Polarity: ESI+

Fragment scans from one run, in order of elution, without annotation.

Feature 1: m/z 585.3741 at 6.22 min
133.0863  6
134.0794  4
168.1041  3
177.1108  6
205.9680  3
221.1353  6
232.1318  3
243.1549  4
254.1435  3
265.1686  3
414.9655  3
449.2285  3
558.0233  5
564.8488  5
582.3615  7
582.8303  3
583.4031  5
585.3705  100

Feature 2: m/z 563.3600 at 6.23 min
87.0413  6
89.0581  8
113.1301  5
124.0753  3
133.0849  9
155.0975  6
175.0948  4
177.1125  6
199.1245  8
221.1370  5
233.0660  3
254.1499  3
472.2905  3
560.3459  4
560.8389  3
560.8936  5
561.3924  11
563.3594  100

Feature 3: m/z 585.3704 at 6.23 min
85.0998  3
125.1308  2
127.1456  5
133.0850  8
177.1137  6
199.1241  2
201.0964  2
210.1172  2
223.0848  2
279.2055  2
408.3367  2
462.9287  2
485.0364  2
499.7103  3
540.3975  3
582.8940  4
583.4005  6
585.3722  100

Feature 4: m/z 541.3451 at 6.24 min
85.0974  3
89.0580  12
118.0936  3
124.0828  3
133.0880  7
137.0204  4
155.0973  6
277.1749  3
281.1983  3
289.1696  3
332.1589  3
439.7448  3
474.4967  4
526.3033  3
538.8381  5
539.3350  3
539.3761  4
541.3479  100

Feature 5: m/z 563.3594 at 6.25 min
89.0612  3
102.0641  2
113.1289  2
133.0875  4
155.0962  3
166.0892  3
177.1092  7
199.1353  4
221.1392  4
243.1422  2
472.2807  3
490.1211  2
552.3750  3
560.3438  6
560.8582  6
561.3954  9
561.8554  3
563.3604  100

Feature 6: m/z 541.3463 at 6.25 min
89.0583  3
133.0854  10
155.0945  5
166.0887  4
177.1075  5
199.1258  2
210.1171  5
221.1295  5
254.1440  5
313.2277  2
375.1932  2
453.2908  3
487.8816  3
508.2877  2
525.2908  3
538.3323  5
538.8290  9
541.3457  100

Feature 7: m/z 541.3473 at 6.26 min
85.1007  2
89.0606  4
99.1144  4
133.0835  9
177.1076  5
190.1257  3
199.1220  3
205.1344  2
221.1380  5
395.7730  2
521.1805  2
530.3669  3
537.3521  3
538.3395  9
538.8364  2
538.8754  5
539.3625  4
541.3469  100

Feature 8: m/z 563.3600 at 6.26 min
89.0556  3
99.1130  4
133.0847  6
156.1014  2
221.1345  4
227.0421  3
299.0800  3
343.1992  2
367.7574  2
461.2807  2
528.3095  2
552.3502  3
552.8729  4
560.0065  2
560.3542  5
560.8507  3
561.3923  9
563.3587  100

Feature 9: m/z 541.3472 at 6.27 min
89.0582  6
99.1154  2
125.1309  3
133.0856  7
166.0912  2
177.1116  8
200.1255  2
221.1363  4
222.1520  2
227.1309  2
241.1308  2
243.1317  2
244.1543  3
277.1344  2
530.3525  2
530.8552  3
539.3379  3
541.3456  100

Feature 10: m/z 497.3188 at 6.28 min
89.0580  4
99.1163  4
124.0780  3
133.0825  6
155.1008  3
177.1128  4
178.1244  3
206.0380  3
282.2719  6
283.2825  3
323.7462  3
332.8263  3
437.4912  3
467.5328  3
486.8219  5
494.3194  9
494.8287  4
497.3205  100

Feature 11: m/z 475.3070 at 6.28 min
85.0998  6
97.1013  4
98.0631  4
121.0625  4
133.0852  13
155.0945  4
175.9955  4
204.1847  4
245.1504  5
367.2182  5
372.2258  4
384.7344  5
434.0401  4
435.2167  5
472.2947  12
472.8004  11
473.3458  15
475.3070  100

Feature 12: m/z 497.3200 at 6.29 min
80.0539  4
89.0587  11
90.0539  3
122.0639  4
124.0782  4
133.0860  21
155.0964  12
177.1129  12
184.0718  5
188.1017  3
243.1541  4
271.0907  3
393.1915  4
395.2375  4
427.2970  3
460.1873  4
494.3146  6
497.3219  100

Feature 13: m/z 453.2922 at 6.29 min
99.1150  6
123.1169  6
131.0750  6
133.0877  15
177.1161  11
178.1118  9
213.9851  6
277.0978  6
308.2374  6
349.9029  8
351.7068  6
353.2225  6
379.8178  10
385.1801  6
431.0286  6
450.2811  13
450.7989  8
453.2943  100

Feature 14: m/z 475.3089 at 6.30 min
80.0543  2
85.1001  4
89.0597  8
133.0833  5
146.0899  2
155.0950  5
177.1123  7
232.1361  2
331.8335  3
384.2220  2
458.1938  2
472.2633  3
472.2996  5
472.8036  5
473.3034  5
473.3434  10
473.8008  3
475.3058  100

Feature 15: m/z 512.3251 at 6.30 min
85.1096  3
89.0573  6
133.0820  6
183.0767  4
188.1064  5
199.1242  6
238.0843  4
250.1766  3
289.1359  3
306.1505  3
311.2347  4
424.2768  5
455.3022  5
476.2768  3
492.1518  4
495.2098  4
509.3170  18
512.3264  100

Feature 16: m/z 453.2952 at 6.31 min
85.1032  7
102.0667  6
133.0848  17
155.0944  6
164.1022  6
175.1104  7
177.1096  9
186.9231  6
221.1351  6
267.1698  7
377.2003  6
406.7620  6
413.9314  6
435.2123  9
450.2829  9
450.7893  8
451.7912  8
453.2924  100

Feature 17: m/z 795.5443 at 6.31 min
163.0205  2
317.0783  2
358.0713  3
383.0763  2
412.8712  2
524.1360  2
576.7473  2
607.3736  2
640.8007  2
667.3972  2
731.9147  2
779.1840  2
784.7448  2
791.5348  2
792.5546  2
793.3900  2
793.5217  4
795.5444  100

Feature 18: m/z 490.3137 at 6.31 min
111.1185  5
199.1241  5
240.1119  4
257.1508  4
279.2035  5
294.2103  4
318.1933  5
395.7283  5
415.0254  4
421.2582  4
437.7121  7
475.9927  5
480.3234  5
487.2625  4
487.3579  36
487.8029  9
488.3658  14
490.3095  100

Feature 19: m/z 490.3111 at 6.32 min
89.0567  5
133.0826  7
166.0871  3
175.0890  3
177.1144  6
199.1267  2
217.1442  2
254.1404  3
301.2749  2
433.7372  2
471.2954  2
479.8220  3
487.2939  3
487.3595  22
487.8096  4
488.3212  3
488.3864  2
490.3105  100

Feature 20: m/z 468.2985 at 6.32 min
89.0585  9
111.1139  5
124.0812  6
133.0843  7
157.0932  5
166.0915  5
177.1086  8
185.1328  4
218.0993  5
277.0837  4
335.2261  4
353.2142  4
399.0592  4
465.2971  13
465.4221  14
465.7975  8
466.4194  5
468.2978  100

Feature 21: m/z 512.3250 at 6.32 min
89.0565  10
124.0773  5
133.0843  20
155.0976  10
177.1142  9
201.1723  5
210.1128  8
276.1585  5
283.1749  6
327.2010  9
389.1583  6
440.1158  6
491.2801  8
502.3511  7
509.3278  5
509.8239  7
510.4023  5
512.3263  100

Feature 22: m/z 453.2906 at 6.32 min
89.0608  6
102.0650  6
133.0919  5
155.1016  6
177.1126  8
188.1009  4
199.1282  4
245.1384  4
265.1588  4
283.1737  8
304.2692  4
351.1977  4
393.3076  4
413.2263  4
424.2630  5
450.7896  20
451.2744  7
453.2932  100

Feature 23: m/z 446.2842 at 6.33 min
85.0998  3
89.0609  3
133.0865  4
135.0956  2
144.0747  3
155.1004  5
168.1187  2
177.1099  4
207.0577  2
221.1341  3
413.1377  2
421.9041  2
431.6513  3
443.2849  2
443.3290  7
443.7866  7
444.3381  9
446.2854  100

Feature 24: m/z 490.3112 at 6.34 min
133.0850  15
146.0945  4
168.9153  4
195.0769  4
293.2754  4
321.1146  5
325.8583  5
338.9999  5
370.0783  5
381.0475  4
415.2809  5
453.7984  4
474.3661  7
479.3132  6
487.3605  57
488.3624  19
488.7731  4
490.3100  100

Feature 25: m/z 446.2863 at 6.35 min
83.0851  2
89.0576  7
133.0814  3
177.1072  5
188.1015  3
199.1256  3
221.1379  3
233.0608  3
240.0892  5
272.9628  3
351.1919  3
363.6881  3
401.1101  3
443.2767  6
443.3365  10
443.7943  4
444.3355  7
446.2836  100

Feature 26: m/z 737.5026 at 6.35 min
91.0620  1
172.9412  1
184.0704  1
245.1430  1
325.0283  1
459.2935  1
478.9592  1
503.3594  1
690.0357  1
700.3995  1
701.2903  1
733.5709  1
735.3949  1
735.4283  1
737.5022  100

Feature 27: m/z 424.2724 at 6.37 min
80.0533  4
89.0595  7
102.0684  4
147.1201  4
155.0978  3
166.0886  4
171.0644  4
172.9935  3
176.1136  4
177.1185  4
188.0988  3
277.0891  4
327.2011  3
419.2423  3
421.2563  4
421.7677  14
422.7671  3
424.2716  100

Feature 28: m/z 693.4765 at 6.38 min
690.5405  1
693.4752  100

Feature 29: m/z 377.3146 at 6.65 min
85.1024  6
89.0606  29
107.0645  11
133.0866  16
133.9683  4
149.0103  4
177.1134  5
184.0955  7
195.0854  7
195.1232  100
196.1247  5
218.1411  7
303.1733  8
350.0552  5
369.0204  7
375.2921  4

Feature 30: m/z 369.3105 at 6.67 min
87.0920  3
88.0768  5
106.0875  12
113.0701  4
114.0535  46
115.0532  4
123.1168  5
127.9778  3
131.0797  100
132.0806  4
200.0146  2
269.9286  3
271.9306  2
276.9848  2
278.8082  2
282.2762  3
350.0060  3
369.3141  64

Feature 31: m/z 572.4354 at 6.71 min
183.2094  13
221.1318  10
222.1402  27
259.1699  10
371.2169  12
381.2432  19
388.2842  100
388.7890  93
389.2842  28
391.2950  24
392.2853  9
397.2885  19
407.2680  11
421.2001  12
467.2758  12
553.4199  20
570.4564  38
572.4343  99

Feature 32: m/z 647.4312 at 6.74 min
215.0448  7
231.9926  10
270.3254  23
365.1876  7
388.2790  9
389.2833  7
391.2990  13
392.2817  7
393.2903  8
502.3452  8
509.8693  10
597.9833  9
610.2896  8
630.7156  7
644.0123  22
644.4223  11
645.0159  9
647.4329  100

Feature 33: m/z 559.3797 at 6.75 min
81.0663  8
89.0552  6
107.0705  5
111.1171  5
191.1251  8
193.1138  6
237.1100  5
282.2758  5
349.0947  5
383.7379  5
387.2528  6
392.2985  6
454.2499  5
519.2065  6
545.3936  6
556.3685  11
557.3413  5
559.3770  100

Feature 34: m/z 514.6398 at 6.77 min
158.0920  9
185.1242  5
343.1662  6
386.1238  8
391.2930  11
392.2929  6
423.4108  6
425.2632  6
453.2710  9
454.2644  7
484.4333  11
490.9423  7
504.6520  6
511.3065  7
511.4310  100
511.8423  10
512.3451  16
512.4288  38

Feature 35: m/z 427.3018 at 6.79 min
131.0822  4
151.9781  6
170.9949  3
173.0785  4
184.0723  4
207.0597  5
210.1100  4
247.1643  3
251.1516  7
310.3207  8
311.2884  4
317.1185  5
368.3318  4
369.3207  5
389.9189  4
400.3599  3
403.4525  4
427.3033  100

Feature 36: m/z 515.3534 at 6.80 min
85.1029  4
146.0122  5
225.0068  4
263.0788  4
270.2595  5
271.1543  7
282.2774  4
287.1459  5
292.0519  5
355.2562  4
364.7514  5
391.3266  4
408.0870  4
452.7668  4
481.2080  4
489.2577  4
513.2181  5
515.3592  100

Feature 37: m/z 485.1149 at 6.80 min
83.0845  8
97.1018  6
133.0849  6
145.0301  8
196.9035  8
218.0330  6
221.1362  6
243.1344  7
266.0255  7
288.0151  6
465.3767  12
466.3870  9
482.3221  27
482.4571  7
482.8171  17
483.1603  6
483.3049  6
485.1149  100

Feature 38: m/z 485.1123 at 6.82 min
171.0312  6
223.0595  7
225.0512  5
262.0078  5
307.2944  5
321.1425  6
336.1471  6
356.0771  5
367.2587  9
374.2843  7
462.7447  8
466.3786  7
467.3998  6
482.3112  37
482.8076  28
482.9739  8
483.2855  14
485.1141  100

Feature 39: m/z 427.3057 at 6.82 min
81.0701  5
136.0116  5
137.0575  8
160.0851  7
161.0484  9
172.9170  5
281.8297  6
310.3081  11
311.2745  5
327.3041  5
331.2162  6
339.0855  8
383.2099  4
411.3608  6
425.2507  6
425.2891  6
425.3630  10
427.3016  100

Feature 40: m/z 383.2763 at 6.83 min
80.9497  9
143.0779  12
153.1144  10
249.0836  11
257.9256  6
267.1528  9
313.1638  6
325.0783  6
325.1363  9
349.1215  8
350.0188  5
365.1906  6
367.2945  7
383.2771  100

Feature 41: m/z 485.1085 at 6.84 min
142.0829  24
145.0991  46
151.1476  23
175.1439  27
206.9112  23
224.0495  33
270.3087  32
283.1771  36
311.1327  38
313.2783  24
331.9439  27
367.9601  31
385.2102  46
443.1425  32
469.3156  38
482.3077  94
482.8127  100
483.3222  24

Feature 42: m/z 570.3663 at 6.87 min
89.0517  9
107.0843  4
198.9702  9
232.1335  8
239.0530  5
271.2482  5
282.2758  7
306.8023  9
428.2511  5
455.4570  6
461.2537  6
477.7939  5
505.1595  7
510.4304  7
537.3469  5
563.2568  5
567.3888  7
570.3696  100

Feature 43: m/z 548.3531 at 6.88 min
89.0585  6
104.1029  7
142.1642  7
200.1397  6
279.0943  6
298.1571  7
367.2726  7
385.0092  7
393.3427  8
412.9978  7
445.2011  7
488.8140  6
499.0297  9
545.3394  6
545.4062  12
545.8732  7
546.4059  12
548.3576  100

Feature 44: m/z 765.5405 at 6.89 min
128.0660  6
128.9538  7
144.9508  5
158.9800  5
270.3183  6
577.5175  5
578.5144  9
593.1084  8
601.0251  4
618.5323  6
702.1198  5
725.0347  5
739.9584  5
747.0960  6
763.5048  6
763.5541  5
763.9550  6
765.5317  100

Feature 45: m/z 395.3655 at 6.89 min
82.0672  7
105.0709  7
111.1139  8
123.1186  7
125.0839  8
131.0887  14
133.0998  8
135.1057  8
147.1190  13
151.1501  9
159.1291  11
173.1309  16
175.1821  7
247.9338  8
289.2860  7
310.3045  8
336.2264  8
395.3710  100

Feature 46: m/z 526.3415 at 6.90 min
89.0569  6
117.0495  6
132.0790  4
133.1008  5
210.1124  5
242.9865  5
271.3155  11
364.9347  5
371.3692  5
385.9542  5
428.7572  4
467.2380  5
506.9703  8
523.3133  4
523.8414  8
523.8682  13
524.3770  4
526.3423  100

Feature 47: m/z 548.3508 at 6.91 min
89.0570  4
176.0299  3
177.1166  7
195.1241  3
353.2531  3
420.5128  3
458.7570  6
519.5951  3
536.5727  3
537.8693  5
544.8080  3
545.1761  4
545.3995  15
545.8510  10
546.3693  7
546.4033  7
546.7736  3
548.3547  100

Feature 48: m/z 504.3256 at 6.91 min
83.0856  5
89.0580  8
133.0814  5
155.1013  6
173.0791  5
197.1341  4
198.9731  6
208.9595  5
277.1323  5
377.2404  6
461.2558  4
490.3113  4
501.3343  8
501.3699  11
501.7511  5
501.8263  6
502.3683  11
504.3283  100

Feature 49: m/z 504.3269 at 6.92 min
83.0864  3
89.0600  6
209.1179  3
227.2013  3
240.0150  4
307.2424  3
308.7187  3
318.9633  3
323.1661  4
366.2154  3
421.3371  3
457.3372  4
493.8625  3
501.3710  14
501.8172  7
502.3006  4
502.3828  5
504.3295  100

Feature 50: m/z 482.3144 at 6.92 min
80.0542  7
89.0400  3
89.0558  6
97.1013  3
130.0962  4
133.0824  6
155.0992  3
162.1179  3
168.0022  3
177.1115  5
193.0829  3
199.1234  7
242.1567  3
373.2129  3
471.3265  4
475.4682  4
480.2332  3
482.3136  100

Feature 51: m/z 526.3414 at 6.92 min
90.0698  73
128.9522  70
133.0871  100
180.1360  85
266.9807  64
289.0037  58
310.3143  64
325.2301  61
330.7524  61
331.2540  88
352.1783  67
369.1965  67
395.3100  70
455.3692  61
467.0240  94
467.3281  58
482.2820  73
515.3430  58

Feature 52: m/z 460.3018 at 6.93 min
155.0976  3
177.1088  4
190.1189  3
199.1245  3
237.1685  2
265.0415  2
313.1292  3
347.1280  3
351.1848  3
411.0151  3
413.9720  3
439.3152  3
457.2901  3
457.3460  4
457.7754  3
457.8011  3
458.3660  5
460.2997  100

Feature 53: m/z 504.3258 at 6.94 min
144.0737  4
165.0150  9
166.0890  9
180.0408  7
210.1072  6
239.0636  4
249.1947  6
272.1503  6
350.3237  5
368.3152  5
407.2497  4
415.2371  4
437.9916  5
484.1291  6
501.3589  17
502.3424  8
502.3853  4
504.3256  100

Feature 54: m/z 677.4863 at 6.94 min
211.0391  3
223.0109  4
245.0688  4
395.3628  6
421.3409  5
460.3321  3
465.3729  3
469.0077  5
480.7945  3
481.2616  4
496.4096  3
596.5470  4
611.1212  4
631.4004  4
633.2259  3
635.8918  3
657.0509  3
677.4803  100

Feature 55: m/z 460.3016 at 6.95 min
80.0570  2
89.0579  4
133.0810  5
144.0802  2
155.0984  3
163.0225  1
199.0151  1
199.1251  1
207.0955  1
287.1781  1
327.2247  1
415.2648  2
415.3438  1
449.3002  2
457.3449  1
457.8097  2
458.3040  2
460.3007  100

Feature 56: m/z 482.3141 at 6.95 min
133.0846  7
184.0703  6
193.1951  5
196.1036  5
199.1247  5
236.2192  4
251.0833  4
283.1795  6
329.3048  6
367.2660  5
373.2075  4
421.3332  6
432.7855  5
457.2971  6
471.8209  4
479.3402  4
479.8382  4
482.3147  100

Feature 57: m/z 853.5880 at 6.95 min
159.0213  1
364.0970  2
392.2710  1
395.3704  1
432.6839  1
439.0156  2
457.2904  2
509.8187  2
554.2832  1
565.3373  1
602.5153  3
682.3795  1
765.6183  1
782.0572  1
819.6336  2
832.5563  1
835.2023  1
853.5859  100

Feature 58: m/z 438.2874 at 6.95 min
85.0984  3
89.0590  4
108.0880  3
118.9906  3
124.0780  4
140.1431  3
177.1118  7
178.1118  3
207.0464  3
221.2293  3
274.1806  3
321.1831  3
329.1891  3
340.7063  3
368.9369  3
411.8275  4
435.7938  4
438.2859  100

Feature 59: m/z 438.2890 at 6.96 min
85.1067  2
89.0560  2
102.0682  1
117.0904  1
133.0978  2
156.1014  1
177.1145  3
189.0425  1
221.1356  3
315.9929  1
321.0448  1
349.7840  1
405.7805  1
435.3540  3
435.7841  3
436.2841  4
436.3600  2
438.2868  100

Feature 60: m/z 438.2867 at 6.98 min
99.1165  8
132.9866  4
133.0854  4
141.1615  4
146.0928  5
147.0986  6
149.1313  4
157.0905  3
177.1107  11
227.1058  6
369.7373  6
408.2904  4
412.2331  5
435.2871  8
435.7881  9
436.2822  6
436.3669  9
438.2863  100

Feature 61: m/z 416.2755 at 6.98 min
80.0539  7
83.0840  5
89.0612  7
97.1032  5
105.0665  4
123.0387  5
133.0857  11
265.1622  6
291.9588  6
311.3004  6
314.2196  6
322.3460  5
359.2195  5
381.6578  5
387.2531  5
396.3457  5
413.7705  8
416.2712  100

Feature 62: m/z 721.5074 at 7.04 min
718.5490  1
721.5078  100

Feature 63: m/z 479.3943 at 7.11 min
83.0886  9
85.0991  9
89.0587  100
113.1273  11
117.0912  16
133.0851  71
134.0862  11
151.0923  13
155.1751  13
177.1118  48
178.1176  11
197.2234  21
221.1380  14
283.1789  47
285.2787  26
329.3108  14
435.3658  9
479.3979  66

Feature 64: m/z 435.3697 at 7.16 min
89.0587  78
90.0631  8
91.0748  10
97.0987  10
99.1141  11
113.1345  8
133.0838  100
137.1291  8
150.0690  8
175.0962  9
177.1087  20
197.2225  13
239.1469  72
285.2811  13
329.3003  9
345.1926  9
391.3227  14
435.3719  62

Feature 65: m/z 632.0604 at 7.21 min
83.0823  9
89.0592  24
102.0671  9
134.0913  7
135.1139  9
188.1023  12
233.0678  8
254.1363  10
256.1620  10
309.1881  12
495.3326  11
597.0594  8
603.0398  17
604.3478  9
613.9838  13
617.3154  14
630.3899  11
632.0563  100

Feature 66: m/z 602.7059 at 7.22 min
89.0569  6
109.1015  4
133.0838  10
166.0928  4
168.0966  4
199.1154  7
221.1136  5
221.1351  6
235.7912  5
240.8207  5
342.2157  5
449.2247  5
577.3517  5
595.7078  5
599.4177  4
600.4436  7
601.0550  7
602.7073  100

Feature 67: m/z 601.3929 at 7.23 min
89.0610  50
125.1363  46
210.1171  100
234.1451  67
235.7920  71
239.7735  85
247.2368  54
276.1559  56
300.0940  46
325.2187  69
485.3493  50
507.2689  50
571.3984  48
575.9210  46
580.7201  62
591.3444  58
596.0562  69
597.2327  46

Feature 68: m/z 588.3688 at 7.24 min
89.0605  7
102.0683  7
133.0850  10
146.0924  7
166.0890  6
210.1153  5
283.1805  5
375.2629  5
383.3430  6
418.3439  6
462.9418  5
478.1881  6
558.0231  6
584.8690  5
586.0479  20
586.3731  17
586.6979  12
588.3644  100

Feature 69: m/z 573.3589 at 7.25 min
89.0609  7
133.0831  7
177.1113  3
188.1001  3
192.1066  3
210.1137  7
213.7967  3
222.1419  3
292.9368  3
320.1808  3
375.2062  3
452.7232  4
459.0393  4
547.8508  3
555.1119  3
571.3517  5
571.7189  4
573.3558  100

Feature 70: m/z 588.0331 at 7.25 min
89.0585  30
175.1394  9
243.0985  10
244.9253  12
245.2426  11
287.9397  13
289.2447  11
309.1726  10
313.1850  10
475.9989  11
492.1813  10
504.2861  9
505.9506  12
585.3029  11
586.0555  10
586.3326  10
586.3647  14
588.0300  100

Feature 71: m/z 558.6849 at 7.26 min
80.9443  8
85.1035  5
89.0568  9
117.0894  9
133.0821  14
144.0720  6
166.0884  6
182.1535  7
188.1034  8
211.1183  7
276.1643  5
323.8372  7
427.9417  6
531.0350  8
537.9070  7
556.6812  8
557.0135  9
558.6789  100

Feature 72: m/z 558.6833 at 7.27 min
122.0637  4
133.0863  4
166.0931  4
182.1755  4
188.1011  3
210.1158  5
276.1585  4
283.1801  5
297.1567  3
310.3201  3
377.2166  3
410.2888  3
528.6854  4
529.5709  3
556.4319  4
556.6761  7
557.0189  4
558.6821  100

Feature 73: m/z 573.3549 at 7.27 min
84.0874  5
98.1042  6
117.0896  6
131.0641  5
133.0846  13
232.1310  7
305.1560  5
322.2403  5
339.8947  8
341.9131  6
377.2156  6
389.0461  5
552.6379  8
568.0750  5
571.3346  7
571.4032  5
571.6907  14
573.3541  100

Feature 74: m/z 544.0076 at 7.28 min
89.0595  13
133.0821  5
177.1141  4
190.0976  3
199.0933  4
221.7868  3
237.1418  5
254.1409  3
322.7534  3
497.7780  2
504.2815  3
520.3084  3
537.0110  5
540.6562  2
540.8678  5
541.9965  3
542.3620  3
544.0031  100
